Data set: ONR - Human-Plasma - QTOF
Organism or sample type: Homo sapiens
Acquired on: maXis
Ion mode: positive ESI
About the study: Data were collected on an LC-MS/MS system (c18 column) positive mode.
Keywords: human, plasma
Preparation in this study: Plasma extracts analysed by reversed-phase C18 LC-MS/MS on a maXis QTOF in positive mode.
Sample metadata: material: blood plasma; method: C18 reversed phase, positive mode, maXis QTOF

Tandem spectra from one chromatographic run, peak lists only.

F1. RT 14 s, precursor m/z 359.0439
40-100%: 269.049 301.040 359.045 | 10-40%: 132.004 146.019 199.991 204.024 255.034 257.049 | 0-10%: 112.896 114.893 126.974 138.053 160.035 178.008 189.061 226.006 241.019 243.034 270.053 302.041 315.056

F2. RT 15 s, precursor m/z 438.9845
40-100%: 403.009 | 10-40%: 199.992 381.024 | 0-10%: 80.949 82.946 96.922 112.897 138.908 140.903 160.035 164.931 191.039 196.865 207.015 255.032 283.029 293.991 323.021 337.039 382.028 396.990 404.011

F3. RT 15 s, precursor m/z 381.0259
40-100%: 199.991 203.053 | 10-40%: 80.949 82.945 164.930 191.042 196.864 198.864 207.017 255.033 269.049 283.027 323.022 335.022 337.038 381.025 | 0-10%: 126.977 135.004 138.907 146.020 160.034 253.016

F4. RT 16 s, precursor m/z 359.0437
40-100%: 269.048 301.039 359.044 | 10-40%: 132.003 146.019 199.991 204.025 255.033 257.049 270.052 | 0-10%: 126.974 134.019 138.052 160.036 178.010 189.063 226.006 243.034 283.030 287.060 302.043 315.055

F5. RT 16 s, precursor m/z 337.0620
40-100%: 132.003 146.019 204.025 279.057 337.062 | 10-40%: 138.053 175.045 178.009 203.077 221.052 233.051 261.045 | 0-10%: 103.984 160.035 182.043 189.061 203.041 217.057 221.089 235.066 247.066 280.060

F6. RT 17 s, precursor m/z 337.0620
40-100%: 132.003 146.019 204.025 279.056 337.062 | 10-40%: 138.052 175.046 178.009 203.077 221.052 233.052 261.047 | 0-10%: 103.984 160.035 182.043 189.063 203.042 217.054 221.088 235.067 247.063 280.058

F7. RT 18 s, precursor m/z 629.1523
40-100%: 337.062 | 10-40%: 315.080 338.065 | 0-10%: 204.024

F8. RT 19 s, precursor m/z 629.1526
40-100%: 337.062 | 10-40%: 315.080 338.066 | 0-10%: 204.024 331.043

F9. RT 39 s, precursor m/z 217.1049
40-100%: 217.105 | 10-40%: 173.038 | 0-10%: 115.010 127.051 140.057

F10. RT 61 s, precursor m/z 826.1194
40-100%: 622.029 | 10-40%: 188.072 205.096 623.029 | 0-10%: 189.073

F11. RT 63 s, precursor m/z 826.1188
40-100%: 188.070 622.026 | 10-40%: 205.097 623.029 | 0-10%: 189.076 249.062 643.999 747.011

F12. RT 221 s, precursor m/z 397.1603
40-100%: 397.161 | 0-10%: 232.169 255.112 361.184 362.187

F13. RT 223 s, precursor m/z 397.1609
40-100%: 397.160 | 0-10%: 115.959 361.187 362.193

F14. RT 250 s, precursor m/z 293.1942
40-100%: 72.081 194.085 212.096 230.107 248.117 | 10-40%: 157.053 231.110 | 0-10%: 138.129 153.060 156.138 171.070 175.066 189.079 193.076 193.123 195.088 202.129 207.090 213.100 239.104 249.120 257.119

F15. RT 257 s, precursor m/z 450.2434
40-100%: 450.244 | 0-10%: 89.061 133.089 177.111 256.964 286.185 321.123 436.261 447.235 447.739 448.234

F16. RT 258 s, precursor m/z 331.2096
40-100%: 255.113 331.209 | 10-40%: 227.118 | 0-10%: 120.045 184.112 198.078 199.124 210.092 212.099 213.067 214.112 227.080 239.085 240.090 241.096 256.115 257.123 268.087 273.175 283.111 301.116 329.194

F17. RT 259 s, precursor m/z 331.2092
40-100%: 331.209 | 10-40%: 255.113 | 0-10%: 109.100 199.121 210.092 227.118 238.084 239.090 240.092 241.095 256.120 268.094 301.124 329.195

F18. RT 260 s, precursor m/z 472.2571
40-100%: 472.256 | 0-10%: 149.058 177.111 290.214 469.248 470.248

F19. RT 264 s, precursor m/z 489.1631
40-100%: 489.163 | 0-10%: 333.065 345.185 349.025 385.047 385.166 417.208 453.191 454.177 455.185 486.243 487.257

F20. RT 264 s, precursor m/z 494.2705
40-100%: 491.160 492.163 | 0-10%: 87.044 89.060 133.085 332.224 333.067 455.189 464.263 492.296 494.270

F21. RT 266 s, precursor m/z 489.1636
40-100%: 489.163 | 0-10%: 453.189

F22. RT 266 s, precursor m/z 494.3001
40-100%: 332.220 491.161 | 10-40%: 333.225 464.263 492.167 492.297 | 0-10%: 89.055 350.230 446.256 465.276 478.223

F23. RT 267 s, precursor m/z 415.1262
40-100%: 415.126 | 0-10%: 313.206 331.211 379.152

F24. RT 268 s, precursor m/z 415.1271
40-100%: 415.126 | 0-10%: 228.033 252.132 379.146 380.151 381.150

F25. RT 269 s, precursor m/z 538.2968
40-100%: 538.297 | 10-40%: 363.254 | 0-10%: 177.111 345.246

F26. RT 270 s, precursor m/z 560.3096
40-100%: 560.310 | 0-10%: 133.087 144.077 209.084 387.211 497.996 557.301 557.797

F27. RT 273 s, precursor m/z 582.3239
40-100%: 582.323 | 0-10%: 156.079 177.113 209.113 366.177 580.336

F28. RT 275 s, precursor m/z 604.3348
40-100%: 604.334 | 0-10%: 133.085 177.110 299.143

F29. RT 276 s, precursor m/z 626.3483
40-100%: 623.032 | 10-40%: 541.005 624.033 626.346 | 0-10%: 456.990 478.993 542.012 559.018 622.026

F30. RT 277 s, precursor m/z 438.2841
40-100%: 274.217 438.283 | 10-40%: 292.229 | 0-10%: 166.092 246.220 263.133 274.140 275.218

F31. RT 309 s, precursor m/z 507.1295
40-100%: 507.129 | 10-40%: 471.152 | 0-10%: 342.895 435.178 437.171 472.161 473.149 475.153

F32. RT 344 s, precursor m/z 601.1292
40-100%: 599.132 601.131 | 0-10%: 287.136 299.142 563.154 565.154 567.150 599.360

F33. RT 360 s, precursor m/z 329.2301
40-100%: 329.229 | 10-40%: 98.984 | 0-10%: 109.103 111.080 117.071 135.120 137.029

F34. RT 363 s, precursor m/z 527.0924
40-100%: 525.096 527.093 | 0-10%: 140.067 329.248 489.123 491.115 525.301

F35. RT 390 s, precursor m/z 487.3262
40-100%: 487.324 | 10-40%: 445.279 | 0-10%: 279.210

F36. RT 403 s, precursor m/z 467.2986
40-100%: 467.299 | 10-40%: 465.282 | 0-10%: 89.061 131.000 191.108 355.222 464.274

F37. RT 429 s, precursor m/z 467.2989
40-100%: 467.296 | 0-10%: 81.071 123.080 437.193 465.241 465.281

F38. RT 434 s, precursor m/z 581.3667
40-100%: 581.362 | 0-10%: 339.162

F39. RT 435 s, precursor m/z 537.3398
40-100%: 537.338 | 0-10%: 499.298

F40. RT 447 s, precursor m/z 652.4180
40-100%: 184.075 | 10-40%: 649.455 650.454 | 0-10%: 185.078 301.138 315.191 617.892 652.419

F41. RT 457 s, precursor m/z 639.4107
40-100%: 639.410 | 0-10%: 184.073 315.191 337.125 344.218 353.266 375.241 385.226 601.373 636.399

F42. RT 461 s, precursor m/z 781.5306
40-100%: 781.530 | 10-40%: 343.222 | 0-10%: 345.239 481.291

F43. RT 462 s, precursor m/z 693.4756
40-100%: 693.477 | 0-10%: 184.076 331.218

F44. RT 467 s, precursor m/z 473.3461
40-100%: 473.346 | 0-10%: 95.085 123.119 137.059 161.097 163.149 209.079 343.222 373.226 397.183 405.196

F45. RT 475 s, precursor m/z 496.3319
40-100%: 496.331 | 0-10%: 163.151 355.212 433.261 493.274 494.275

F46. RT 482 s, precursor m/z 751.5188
40-100%: 751.518 | 0-10%: 336.257 358.237 449.291

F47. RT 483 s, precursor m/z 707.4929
40-100%: 707.492 | 0-10%: 705.454

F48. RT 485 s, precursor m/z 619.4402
40-100%: 619.440 | 10-40%: 540.007 | 0-10%: 125.993 289.945 290.928 317.205 321.241 329.959 331.955 351.959 353.956 373.971 393.973 395.974 413.979 414.965 415.974 455.990 475.993 477.991 541.014 558.018

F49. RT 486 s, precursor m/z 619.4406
40-100%: 540.007 619.441 | 10-40%: 331.957 393.970 413.973 415.976 455.990 475.995 477.990 558.018 | 0-10%: 204.976 269.938 287.950 289.943 333.948 351.964 373.967 395.970 457.981 478.997 541.005 559.018

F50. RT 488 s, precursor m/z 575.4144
40-100%: 575.413 | 0-10%: 353.220 459.247 460.255 531.262

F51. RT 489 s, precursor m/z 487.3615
40-100%: 319.110 375.173 487.362 | 10-40%: 263.047 320.113 376.176 431.236 | 0-10%: 264.052 377.175 432.237

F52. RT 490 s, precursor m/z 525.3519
40-100%: 525.352 | 0-10%: 123.042 123.118 343.227 375.171 389.255 431.236 522.599 523.399 523.602

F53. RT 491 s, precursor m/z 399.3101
40-100%: 399.309 | 10-40%: 343.223 | 0-10%: 95.086 201.159 209.080 311.298 312.298

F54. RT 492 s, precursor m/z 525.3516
40-100%: 525.351 | 0-10%: 80.947 111.117 249.114 263.055 270.316 273.181 319.119 325.211 343.227 361.236 375.180 431.237 431.351 469.328 470.317 471.334 487.333 488.340 522.600 523.248 523.605

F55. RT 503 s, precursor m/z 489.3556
40-100%: 489.356 | 10-40%: 263.053 375.173 487.344 | 0-10%: 95.084 175.147 319.112

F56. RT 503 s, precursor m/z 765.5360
40-100%: 765.538 | 0-10%: 763.443

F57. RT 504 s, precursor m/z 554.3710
40-100%: 554.374 | 10-40%: 551.632 | 0-10%: 147.115 237.108 519.311 550.618 551.359 552.637

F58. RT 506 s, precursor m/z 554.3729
40-100%: 554.372 | 10-40%: 551.633 | 0-10%: 81.071 119.089 135.118 171.101 311.299 329.174 519.301 550.628 552.641

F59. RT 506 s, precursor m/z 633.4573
40-100%: 633.456 | 0-10%: 80.948 121.102 305.257 311.296 317.204 339.249 519.260 520.273 630.445 631.439

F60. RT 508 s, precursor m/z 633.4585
40-100%: 633.457 | 0-10%: 311.291 519.269 520.269 579.367 631.460

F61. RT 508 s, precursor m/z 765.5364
40-100%: 765.534 | 0-10%: 519.265 763.444

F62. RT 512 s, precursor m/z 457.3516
40-100%: 457.352 | 10-40%: 343.222 | 0-10%: 83.087 95.084 109.102 121.100 137.093 140.073 245.223 261.128 267.120 344.225 356.219 401.336 419.349

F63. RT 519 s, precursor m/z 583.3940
40-100%: 583.394 | 0-10%: 123.042 581.369
